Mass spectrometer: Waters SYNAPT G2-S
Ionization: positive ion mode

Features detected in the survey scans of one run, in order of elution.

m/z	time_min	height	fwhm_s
263.127	4.04	6.9e2	45
431.131	4.10	2.2e3	25
193.086	4.10	1.9e3	20
182.058	4.10	1.6e3	25
235.096	4.10	1.5e3	20
331.114	4.10	1.2e3	33
409.109	4.10	1.1e3	24
217.159	4.10	7.3e2	32
457.205	4.18	8.9e2	25
369.115	4.18	8.1e2	53
105.071	4.24	2.7e3	12
249.149	4.24	2.5e3	12
217.032	4.24	2.4e3	20
143.086	4.24	2.2e3	17
145.102	4.24	2.0e3	28
141.019	4.24	1.9e3	15
479.188	4.24	1.7e3	24
232.996	4.24	1.5e3	32
201.127	4.24	1.5e3	12
157.102	4.24	1.5e3	28
123.081	4.24	1.5e3	25
223.133	4.24	1.4e3	45
154.967	4.24	9.8e2	48
351.144	4.24	8.8e2	37
155.086	4.24	8.5e2	15
161.133	4.24	7.7e2	49
217.086	4.24	7.6e2	37
189.128	4.24	7.2e2	45
185.132	4.24	6.3e2	37
382.071	4.32	2.1e3	32
163.112	4.32	2.0e3	20
219.138	4.32	2.0e3	24
177.128	4.32	1.8e3	28
146.061	4.32	1.6e3	20
199.076	4.32	1.5e3	28
205.122	4.32	1.2e3	32
251.094	4.32	8.0e2	33
415.145	4.32	7.4e2	33
281.138	4.32	7.0e2	41
139.956	4.32	6.5e2	33
298.050	4.32	4.6e2	37
451.154	4.38	2.4e3	20
229.086	4.38	1.6e3	25
191.070	4.38	1.2e3	24
140.069	4.43	1.8e3	145
137.060	4.43	1.5e3	12
243.062	4.43	1.4e3	28
301.162	4.43	1.4e3	32
233.153	4.43	8.7e2	48
467.188	4.43	6.6e2	48
147.118	4.51	2.4e3	17
292.076	4.51	2.3e3	24
211.133	4.51	1.3e3	13
181.123	4.51	1.1e3	28
167.975	4.51	7.2e2	25
147.997	4.51	5.9e2	24
269.912	4.51	5.8e2	41
307.153	4.51	5.4e2	40
309.130	4.51	4.5e2	53
220.113	4.51	2.6e2	33
457.202	4.57	1.7e3	35
221.117	4.57	8.7e2	114
290.858	4.57	5.2e2	48
199.181	4.57	4.0e2	96
116.975	4.57	3.6e2	61
125.987	4.65	1.1e3	288
235.132	4.65	9.6e2	37
124.956	4.65	5.8e2	133
411.162	4.71	2.0e3	20
208.944	4.71	1.8e3	96
239.064	4.71	1.8e3	12
545.285	4.71	8.7e2	15
209.928	4.71	8.4e2	77
135.993	4.71	5.3e2	36
121.065	4.79	2.4e3	15
413.141	4.79	2.1e3	20
131.951	4.79	7.9e2	88
245.080	4.79	3.9e2	41
191.941	4.85	1.8e3	91
165.091	4.85	1.7e3	20
307.115	4.85	1.6e3	12
158.962	4.85	1.4e3	121
286.921	4.85	7.4e2	105
203.069	4.85	7.0e2	15
471.182	4.85	5.1e2	28
201.888	4.85	3.9e2	64
112.968	4.85	3.0e2	25
197.081	4.90	1.2e3	15
427.156	4.90	1.1e3	16
245.117	4.90	1.0e3	23
141.959	4.90	9.6e2	116
171.150	4.90	7.0e2	214
201.092	4.90	5.7e2	68
237.936	4.90	5.2e2	45
386.153	4.90	4.3e2	48
521.237	4.90	4.3e2	28
156.891	4.90	3.8e2	73
371.203	4.90	3.0e2	32
138.965	4.90	2.9e2	16
231.100	4.98	1.9e3	36
